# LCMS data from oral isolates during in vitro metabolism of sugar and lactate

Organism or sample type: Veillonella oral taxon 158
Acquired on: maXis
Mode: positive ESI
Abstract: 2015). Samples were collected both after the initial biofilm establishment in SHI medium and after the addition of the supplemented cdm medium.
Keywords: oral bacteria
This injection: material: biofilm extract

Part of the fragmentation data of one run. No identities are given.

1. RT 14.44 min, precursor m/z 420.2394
**low** 122.103 / 166.986 / 226.951 / 243.206 / 403.336
**mid** 135.013 / 168.995 / 169.988
**high** 167.994 / 420.236

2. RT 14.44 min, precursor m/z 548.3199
**mid** 150.129 / 156.140 / 299.177 / 360.208 / 362.198 / 545.368 / 546.506 / 548.316
**high** 359.200 / 361.200

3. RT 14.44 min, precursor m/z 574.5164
**mid** 151.129 / 164.146 / 296.211 / 305.031 / 531.439 / 533.469 / 572.476 / 572.504
**high** 150.127 / 574.516

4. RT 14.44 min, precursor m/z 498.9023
**mid** 90.977 / 206.118 / 457.351 / 459.363 / 460.366 / 496.487 / 496.540
**high** 158.963 / 226.952 / 362.927

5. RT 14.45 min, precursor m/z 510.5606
**mid** 139.062 / 221.980 / 256.262 / 282.317 / 467.334 / 470.348 / 508.387
**high** 508.486 / 508.571 / 510.557

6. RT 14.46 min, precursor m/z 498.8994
**mid** 158.962 / 327.321 / 362.926 / 430.912 / 457.369 / 458.355 / 461.332 / 496.363 / 496.496
**high** 226.952

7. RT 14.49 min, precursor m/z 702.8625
**mid** 151.132 / 158.962 / 184.073 / 362.925 / 498.902 / 574.514 / 665.483
**high** 150.128 / 226.952 / 430.912

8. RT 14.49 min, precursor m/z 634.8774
**mid** 151.129 / 362.926 / 430.911 / 498.900 / 569.458 / 631.601 / 632.515
**high** 150.127 / 158.965 / 226.953

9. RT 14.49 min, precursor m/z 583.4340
**mid** 136.111 / 151.130 / 226.954 / 243.944 / 285.291 / 430.906 / 581.359 / 581.478 / 583.442
**high** 150.129

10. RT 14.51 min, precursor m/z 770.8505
**mid** 120.964 / 150.127 / 158.962 / 336.933 / 362.924 / 430.912 / 498.900 / 702.879 / 706.432
**high** 226.950

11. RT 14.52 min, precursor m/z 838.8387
**mid** 150.127 / 158.964 / 167.982 / 184.071 / 362.927 / 430.917 / 655.611 / 702.859
**high** 226.953 / 566.892

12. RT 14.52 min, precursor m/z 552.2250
**mid** 151.131 / 226.955 / 265.266 / 345.124 / 534.524 / 535.540 / 552.224
**high** 264.268 / 550.220 / 550.624
